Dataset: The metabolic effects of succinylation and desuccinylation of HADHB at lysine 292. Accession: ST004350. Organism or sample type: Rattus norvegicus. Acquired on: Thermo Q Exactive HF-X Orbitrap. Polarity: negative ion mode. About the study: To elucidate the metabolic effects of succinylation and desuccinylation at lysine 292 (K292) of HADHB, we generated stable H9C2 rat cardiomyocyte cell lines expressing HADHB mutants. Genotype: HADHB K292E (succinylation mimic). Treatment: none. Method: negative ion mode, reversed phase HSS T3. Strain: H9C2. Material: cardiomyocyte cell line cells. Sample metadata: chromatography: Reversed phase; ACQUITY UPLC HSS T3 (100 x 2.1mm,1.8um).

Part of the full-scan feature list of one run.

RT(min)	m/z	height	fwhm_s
8.20	108.019	1.9e6	4
8.20	210.077	1.9e6	5
8.20	144.056	1.8e6	5
8.20	188.094	1.8e6	5
8.20	183.067	1.8e6	6
8.20	106.031	1.8e6	5
8.20	212.094	1.8e6	6
8.20	252.101	1.8e6	6
8.20	106.047	1.7e6	7
8.20	105.044	1.7e6	5
8.20	143.035	1.6e6	5
8.20	93.008	1.6e6	6
8.20	211.073	1.6e6	6
8.20	239.105	1.6e6	5
8.20	227.105	1.6e6	6
8.20	104.024	1.5e6	5
8.20	155.035	1.5e6	5
8.20	185.082	1.4e6	5
8.20	160.062	1.4e6	5
8.20	146.071	1.4e6	5
8.20	174.078	1.4e6	5
8.20	173.046	1.4e6	5
8.20	182.046	1.3e6	5
8.20	169.051	1.3e6	6
8.20	148.062	1.3e6	7
8.20	161.045	1.3e6	5
8.20	89.013	1.3e6	6
8.20	147.030	1.2e6	5
8.20	120.019	1.2e6	5
8.20	187.073	1.1e6	4
8.20	149.046	1.1e6	5
8.20	255.274	1.1e6	5
8.20	175.061	1.1e6	12
8.20	142.040	1.1e6	7
8.20	264.100	1.1e6	7
8.20	189.078	1.1e6	4
8.20	110.035	1.0e6	5
8.20	199.073	1.0e6	9
8.20	202.073	1.0e6	5
8.20	94.004	1.0e6	7
8.20	146.035	1.0e6	10
8.20	134.059	9.7e5	6
8.20	266.116	9.6e5	5
8.20	106.051	9.0e5	5
8.20	170.046	8.9e5	5
8.20	251.105	8.6e5	5
8.20	188.057	8.4e5	5
8.20	150.030	8.4e5	6
8.20	162.078	8.4e5	5
8.20	159.030	8.4e5	5
8.20	146.047	8.2e5	6
8.20	179.056	8.2e5	10
8.20	171.138	8.2e5	16
8.20	95.024	8.1e5	6
8.20	224.093	7.9e5	5
8.20	135.067	7.9e5	5
8.20	134.071	7.6e5	6
8.20	150.066	7.5e5	5
8.20	158.071	7.0e5	5
8.20	250.085	7.0e5	4
8.20	164.045	7.0e5	11
8.20	214.073	7.0e5	7
8.20	119.024	6.9e5	10
8.20	278.116	6.6e5	7
8.20	99.019	6.6e5	9
8.20	123.055	6.4e5	11
8.20	162.066	6.4e5	5
8.20	216.088	6.3e5	4
8.20	226.084	6.3e5	5
8.20	82.029	6.2e5	15
8.20	240.100	5.9e5	10
8.20	162.029	5.9e5	5
8.20	177.077	5.8e5	15
8.20	200.058	5.8e5	4
8.20	283.111	5.7e5	29
8.20	197.057	5.5e5	4
8.20	178.061	5.4e5	5
8.20	195.067	5.2e5	4
8.20	185.057	5.1e5	10
8.20	258.241	5.1e5	11
8.20	279.112	5.0e5	4
8.20	241.084	4.8e5	17
8.20	229.084	4.7e5	12
8.20	316.258	4.7e5	12
8.20	199.062	4.7e5	11
8.20	138.066	4.6e5	10
8.20	82.040	4.5e5	4
8.20	203.057	4.4e5	14
8.20	137.035	4.3e5	11
8.20	208.062	4.0e5	5
8.20	314.252	3.5e5	6
8.21	343.250	1.9e6	10
8.21	312.299	7.1e5	6
8.21	355.157	5.1e5	4
8.21	309.173	4.9e5	9
8.21	297.242	4.6e5	8
8.21	295.228	4.3e5	8
8.23	106.033	1.9e6	4
8.23	156.056	1.0e6	6
8.23	238.084	6.7e5	4
8.23	228.088	5.6e5	4
8.23	460.344	4.8e5	5
8.23	185.046	4.3e5	12
8.24	613.543	3.9e6	3
8.27	639.558	1.5e6	4
8.27	421.369	1.2e6	5
8.27	363.185	6.0e5	4
8.27	281.234	5.8e5	5
8.27	714.510	5.8e5	16
8.27	325.274	5.8e5	9
8.28	307.300	4.5e6	3
8.28	627.558	3.8e6	4
8.28	720.495	2.0e6	18
8.28	339.288	1.8e6	4
8.28	464.313	1.7e6	16
8.28	736.529	1.3e6	16
8.28	698.516	1.1e6	16
8.28	480.310	8.1e5	16
8.28	743.543	6.6e5	19
8.28	672.500	6.1e5	17
8.28	762.541	5.7e5	6
8.28	674.508	4.9e5	20
8.28	727.543	4.8e5	17
8.28	387.267	3.9e5	4
8.29	776.564	2.0e6	26
8.29	716.525	1.4e6	16
8.29	119.975	6.0e5	31
8.29	372.275	5.1e5	17
8.29	719.489	4.6e5	19
8.31	765.528	6.3e5	16
8.31	407.295	4.7e5	5
8.32	157.051	4.9e6	4
8.32	172.062	4.3e6	4
8.32	90.009	3.3e6	4
8.32	213.089	2.5e6	4
8.32	158.047	1.5e6	4
8.32	93.008	9.5e5	4
8.32	155.035	9.4e5	5
8.32	341.307	5.8e5	5
8.32	788.523	5.3e5	16
8.33	130.040	4.7e6	5
8.33	133.051	3.6e6	5
8.33	118.040	3.3e6	5
8.33	186.077	3.2e6	4
8.33	120.056	2.7e6	5
8.33	132.055	2.2e6	4
8.33	147.067	2.1e6	4
8.33	159.067	1.9e6	5
8.33	205.073	1.7e6	5
8.33	134.035	1.6e6	5
8.33	121.051	1.6e6	5
8.33	124.051	1.4e6	4
8.33	143.035	9.9e5	4
8.33	122.035	9.9e5	5
8.33	98.948	3.6e5	23
8.34	296.259	2.8e6	5
8.34	705.220	5.6e5	4
8.36	703.216	1.0e6	5
8.36	353.305	8.7e5	5
8.37	427.298	2.4e6	6
8.37	724.529	2.3e6	12
8.37	760.532	8.5e5	19
8.37	147.084	5.7e5	5
8.37	571.440	4.4e5	13
8.38	790.536	1.5e6	19
8.38	752.558	1.3e6	19
8.38	425.202	1.0e6	5
8.38	764.520	1.0e6	20
8.38	600.515	8.5e5	16
8.38	792.559	8.3e5	17
8.38	509.457	8.1e5	29
8.38	338.251	8.0e5	5
8.38	794.497	6.5e5	16
8.38	818.507	5.7e5	20
8.38	738.515	5.1e5	9
8.38	867.512	3.9e5	16
8.38	823.545	3.9e5	21
8.38	80.279	3.6e5	19
8.40	796.523	6.8e5	23
8.40	734.514	3.9e5	26
8.41	771.522	2.2e6	11
8.41	778.565	4.8e5	18
8.42	841.505	6.0e5	14
8.42	762.549	5.3e5	3
8.42	761.533	4.4e5	6
8.42	865.500	4.1e5	18
8.42	869.188	3.6e5	9
8.44	489.277	4.5e6	35
8.44	791.550	5.0e5	15
8.44	738.504	3.7e5	7
8.45	365.304	6.2e5	5
8.46	798.530	5.1e5	17
8.46	510.291	3.4e5	23
8.47	297.047	4.3e6	5
8.47	93.000	2.7e6	5
8.47	166.039	1.5e6	5
8.47	645.133	1.3e6	4
8.47	647.125	1.2e6	4
8.47	570.467	9.4e5	9
8.47	396.313	8.5e5	8
